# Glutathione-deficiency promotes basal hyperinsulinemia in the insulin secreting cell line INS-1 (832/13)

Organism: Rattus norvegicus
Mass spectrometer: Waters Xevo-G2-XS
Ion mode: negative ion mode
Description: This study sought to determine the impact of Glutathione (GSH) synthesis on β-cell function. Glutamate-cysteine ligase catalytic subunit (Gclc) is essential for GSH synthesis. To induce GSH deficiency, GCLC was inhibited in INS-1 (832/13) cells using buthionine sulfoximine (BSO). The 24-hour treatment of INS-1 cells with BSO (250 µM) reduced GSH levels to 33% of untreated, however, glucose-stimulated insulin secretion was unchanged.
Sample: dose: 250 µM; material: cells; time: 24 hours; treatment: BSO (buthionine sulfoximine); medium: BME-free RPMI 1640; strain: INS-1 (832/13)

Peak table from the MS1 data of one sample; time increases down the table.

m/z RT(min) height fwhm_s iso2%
434.025 1.60 2.8e4 6 -
333.206 1.60 2.0e4 5 -
337.234 1.60 8.1e3 57 -
363.250 1.60 6.7e3 12 -
187.132 1.60 6.6e3 7 -
378.083 1.60 5.6e3 6 -
183.101 1.61 6.4e3 5 -
227.201 1.61 5.2e3 3 -
402.052 1.61 5.0e3 8 -
107.035 1.61 6.3e3 8 -
264.157 1.61 5.1e3 6 -
341.269 1.62 2.6e4 6 -
689.494 1.62 2.1e4 37 -
686.476 1.62 1.2e4 38 -
737.502 1.62 1.2e4 5 -
269.246 1.62 6.0e3 27 -
674.478 1.62 5.6e3 13 -
890.588 1.63 6.1e3 10 -
237.090 1.63 7.7e3 61 -
314.926 1.63 7.4e3 12 -
238.037 1.63 5.3e3 8 -
227.198 1.63 5.3e3 7 -
214.913 1.64 2.1e4 13 -
292.890 1.64 1.1e4 12 -
335.163 1.64 6.4e3 21 -
254.905 1.64 1.3e4 10 -
278.937 1.64 5.5e3 9 -
254.908 1.65 1.2e4 3 -
257.960 1.65 6.3e3 13 -
211.096 1.66 6.5e3 8 -
248.076 1.67 1.6e4 4 -
726.517 1.67 6.8e3 2 -
754.537 1.68 5.2e3 5 -
737.507 1.69 9.1e3 17 -
217.106 1.70 5.4e3 8 -
825.559 1.71 5.1e3 5 -
846.619 1.71 1.2e4 3 -
212.223 1.72 2.9e4 105 -
235.118 1.73 5.0e4 26 -
248.970 1.73 1.6e4 4 -
247.119 1.73 1.4e4 25 -
662.475 1.73 9.7e3 22 -
217.109 1.73 5.4e3 23 -
114.934 1.73 4.8e3 64 -
122.071 1.74 1.0e4 26 -
207.123 1.74 1.0e4 26 -
301.106 1.75 1.0e4 26 -
212.339 1.75 7.3e3 65 -
234.920 1.77 5.4e3 3 -
825.551 1.77 6.1e3 20 -
121.027 1.78 7.0e4 24 -
930.622 1.78 5.3e3 8 -
282.251 1.78 5.0e3 10 -
822.570 1.79 5.0e3 3 -
902.591 1.79 9.5e3 12 -
904.606 1.79 6.4e3 14 -
907.626 1.80 5.0e3 15 34
159.101 1.82 6.3e3 15 -
221.028 1.82 4.9e3 5 -
511.299 1.83 1.9e4 27 -
248.973 1.83 1.7e4 7 -
772.576 1.84 1.1e4 11 -
701.494 1.85 5.2e3 3 -
731.547 1.85 7.4e3 2 -
822.578 1.86 5.5e3 5 -
221.031 1.86 5.0e3 4 -
232.922 1.88 4.9e4 5 -
498.288 1.90 3.4e4 19 10
784.583 1.90 5.3e3 39 -
256.962 1.91 2.6e4 1 -
234.923 1.91 6.1e3 9 -
801.562 1.93 6.3e3 6 -
221.031 1.93 5.7e3 4 -
507.271 1.94 4.6e4 21 -
248.970 1.94 1.6e4 4 -
555.272 1.96 3.9e4 41 21
508.274 1.96 1.0e4 23 -
248.973 1.97 1.7e4 7 -
779.559 1.97 5.0e3 3 -
495.270 1.98 5.1e3 22 -
257.960 1.98 5.0e3 17 -
234.923 1.98 6.7e3 2 -
535.301 1.98 4.9e3 40 -
838.566 1.99 6.3e3 4 -
131.069 1.99 5.0e3 34 -
531.270 2.00 2.0e4 34 -
484.274 2.00 1.2e4 20 -
505.254 2.00 8.3e3 20 -
221.028 2.00 6.5e3 9 -
847.605 2.00 5.8e3 12 -
254.905 2.00 1.0e4 24 -
165.066 2.00 8.5e3 49 -
483.270 2.01 6.0e4 18 -
232.922 2.01 5.5e4 11 -
533.286 2.01 1.1e4 41 -
228.159 2.02 7.2e3 10 -
234.920 2.02 6.2e3 6 -
482.259 2.03 9.0e3 18 -
391.283 2.03 2.4e4 15 5
801.567 2.05 1.9e4 3 -
